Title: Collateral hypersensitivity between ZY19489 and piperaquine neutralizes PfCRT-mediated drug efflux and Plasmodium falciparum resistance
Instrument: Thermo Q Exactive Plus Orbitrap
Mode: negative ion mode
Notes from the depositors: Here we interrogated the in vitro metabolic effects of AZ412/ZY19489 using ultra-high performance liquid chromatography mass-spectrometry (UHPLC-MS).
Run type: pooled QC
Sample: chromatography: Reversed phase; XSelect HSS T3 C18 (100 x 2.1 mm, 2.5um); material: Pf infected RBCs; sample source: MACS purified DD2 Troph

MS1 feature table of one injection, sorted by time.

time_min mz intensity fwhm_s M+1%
14.11 384.903 8.9e4 7 -
14.11 651.412 8.6e4 7 -
14.11 152.986 7.8e4 8 -
14.11 515.957 7.6e4 8 -
14.11 827.878 7.0e4 2 54
14.12 579.797 2.7e5 11 -
14.12 710.836 2.3e5 8 -
14.12 450.882 1.8e5 7 -
14.12 465.359 8.2e4 6 -
14.13 548.867 4.6e5 17 -
14.13 724.832 2.0e5 15 -
14.13 282.953 1.7e5 6 -
14.13 713.841 1.3e5 7 -
14.14 189.077 5.0e5 7 9
14.14 174.981 2.5e5 4 -
14.14 264.952 2.0e5 7 -
14.14 174.949 1.1e5 5 -
14.14 553.341 9.9e4 8 -
14.14 187.061 9.5e4 3 -
14.14 839.051 7.6e4 6 -
14.14 166.015 7.5e4 7 -
14.18 198.077 1.3e5 9 -
14.18 302.045 1.2e5 6 -
14.18 288.910 8.1e4 7 -
14.19 918.034 1.8e5 6 28
14.19 663.087 1.3e5 6 -
14.19 132.995 1.1e5 10 -
14.20 403.833 5.4e5 28 -
14.20 742.069 4.4e5 6 29
14.20 174.934 1.1e5 2 -
14.20 270.135 8.2e4 7 -
14.21 201.077 3.9e5 2 -
14.21 159.066 3.1e5 27 -
14.21 187.061 1.2e5 22 -
14.21 166.975 9.3e4 7 -
14.22 246.062 5.2e5 5 9
14.22 284.223 1.1e5 13 -
14.24 136.077 2.4e5 15 8
14.24 496.943 2.1e5 5 -
14.24 578.960 1.6e5 5 -
14.24 139.040 1.3e5 6 -
14.24 617.982 8.5e4 6 -
14.25 320.979 5.1e5 5 6
14.25 372.903 5.0e5 33 -
14.25 442.018 2.8e5 5 11
14.26 275.018 2.1e5 5 -
14.26 174.973 2.1e5 8 -
14.26 232.046 1.3e5 6 -
14.27 174.940 2.4e5 9 -
14.27 172.062 9.9e4 8 -
14.28 215.185 1.9e5 17 -
14.28 188.093 1.2e5 8 -
14.28 282.953 1.2e5 8 -
14.30 266.958 1.1e5 5 -
14.31 624.853 2.3e5 5 -
14.31 168.991 1.1e5 5 -
14.31 248.024 1.0e5 5 -
14.31 546.856 7.0e4 5 -
14.32 174.941 1.4e5 2 -
14.32 174.974 1.3e5 3 -
14.32 174.981 8.6e4 10 -
14.32 216.909 7.0e4 5 -
14.32 202.002 6.7e4 22 -
14.32 646.835 6.5e4 7 -
14.33 177.040 2.4e5 7 -
14.33 140.967 2.3e5 6 -
14.33 294.906 2.2e5 7 -
14.33 370.892 2.1e5 5 -
14.33 131.994 2.1e5 5 -
14.33 195.927 1.6e5 5 -
14.33 184.974 1.5e5 5 -
14.33 142.963 1.1e5 7 -
14.33 204.994 8.7e4 21 -
14.33 176.917 8.6e4 6 -
14.33 183.978 7.3e4 5 -
14.33 392.874 7.2e4 5 -
14.33 175.024 7.1e4 5 -
14.33 203.998 7.0e4 13 -
14.34 470.870 1.4e5 7 -
14.34 284.114 1.1e5 6 -
14.34 202.999 1.0e5 22 -
14.35 302.045 1.3e5 5 -
14.35 558.065 9.3e4 7 -
14.36 344.030 1.3e5 4 -
14.36 194.997 7.6e4 5 -
14.37 199.061 2.1e5 7 10
14.37 166.966 8.8e4 5 -
14.37 160.936 6.6e4 27 -
14.39 174.940 1.2e5 4 -
14.39 352.900 1.1e5 6 -
14.39 174.973 1.1e5 8 -
14.40 176.936 3.0e5 6 -
14.40 440.133 2.0e5 6 24
14.40 396.038 1.4e5 5 -
14.41 338.989 3.4e5 8 7
14.41 474.034 2.2e5 5 12
14.41 174.961 1.6e5 13 -
14.41 173.046 1.3e5 7 -
14.41 514.953 1.1e5 8 -
14.41 137.061 8.0e4 11 -
14.41 213.113 7.4e4 17 -
14.42 208.062 8.6e4 7 -
14.44 131.071 6.6e5 7 9
14.44 154.966 2.7e5 6 -
14.44 112.040 1.6e5 7 -
14.44 176.926 9.2e4 6 -
14.44 155.068 9.2e4 11 -
14.44 155.035 7.4e4 8 -
14.44 174.941 6.9e4 11 -
14.45 334.958 3.6e5 4 6
14.45 173.009 2.3e5 6 -
14.45 205.072 1.6e5 10 -
14.45 192.971 1.2e5 6 -
14.45 157.076 8.7e4 11 -
14.45 194.967 6.9e4 6 -
14.46 203.056 2.5e5 13 -
14.46 260.150 1.8e5 23 -
14.46 518.903 1.1e5 5 -
14.46 155.057 7.0e4 8 -
14.46 191.056 6.8e4 8 -
14.47 153.056 1.9e5 8 -
14.47 156.067 1.1e5 26 -
14.48 268.192 1.3e5 10 17
14.49 153.016 3.6e5 26 -
14.49 240.124 8.7e4 12 -
14.50 189.077 5.5e5 8 8
14.50 152.019 2.8e5 26 -
14.50 185.082 2.6e5 13 -
14.50 200.129 2.4e5 14 12
14.50 133.009 7.7e4 23 -
14.50 261.096 7.5e4 15 -
14.50 217.089 6.9e4 8 -
14.51 127.077 9.0e4 21 -
14.53 168.981 7.6e4 6 -
14.54 224.057 8.3e4 5 -
14.55 211.098 3.3e5 7 14
14.56 161.082 5.0e5 8 8
14.56 452.953 1.4e5 5 -
14.56 199.098 8.4e4 8 -
14.56 523.990 6.9e4 5 -
14.57 218.031 1.7e5 14 -
14.57 281.122 9.5e4 7 -
14.57 623.969 9.3e4 6 -
14.57 448.005 7.4e4 6 -
14.57 201.094 7.3e4 8 -
14.57 289.108 7.3e4 7 -
14.57 777.952 7.0e4 5 -
14.58 401.016 1.9e5 5 -
14.58 194.030 1.1e5 18 -
14.59 217.035 8.9e4 14 -
14.59 179.015 7.0e4 18 -
14.61 219.087 1.6e5 23 -
14.61 195.027 1.2e5 19 -
14.61 185.046 7.5e4 14 -
14.61 219.030 6.8e4 13 -
14.62 115.077 2.0e5 7 -
14.63 189.094 2.3e5 7 -
14.63 251.112 8.5e4 7 -
14.63 303.084 8.4e4 5 -
14.63 244.119 7.5e4 7 -
14.64 259.097 8.3e4 6 -
14.65 261.096 7.1e4 26 -
14.66 286.239 5.3e5 10 16
14.66 175.061 1.2e5 8 -
14.67 415.355 3.5e5 11 23
14.68 199.061 2.5e5 8 11
14.69 304.079 2.3e5 5 12
14.71 287.078 1.2e5 5 16
14.72 317.099 8.3e4 5 -
14.75 182.989 1.4e5 29 -
14.76 196.976 2.3e5 5 -
14.77 272.114 3.6e5 7 12
14.77 228.124 3.2e5 7 12
14.77 158.082 1.8e5 15 -
14.77 410.028 1.2e5 5 -
14.77 289.068 8.0e4 5 -
14.78 259.166 7.4e4 11 -
14.79 157.051 2.7e5 7 8
14.79 113.061 7.4e4 10 -
14.79 377.136 7.0e4 6 -
14.80 305.045 4.0e5 5 9
14.80 169.048 8.2e4 59 -
14.83 211.098 6.6e5 8 12
14.83 167.108 8.9e4 8 -
14.84 196.062 8.8e4 7 -
14.86 303.084 1.5e5 6 -
14.87 284.114 6.9e4 8 -
14.91 355.261 2.7e5 10 19
14.91 205.072 1.9e5 7 -
14.94 219.087 2.0e5 30 -
14.94 333.112 7.3e4 6 -
14.94 226.109 7.2e4 21 -
14.96 343.140 2.4e5 6 17
14.97 208.134 5.5e5 9 14
14.97 244.156 1.7e5 18 15
14.97 300.182 8.4e4 21 -
14.97 457.603 7.6e4 6 35
14.97 127.001 7.3e4 62 -
14.98 217.003 3.1e5 73 -
14.99 243.171 9.6e4 35 -
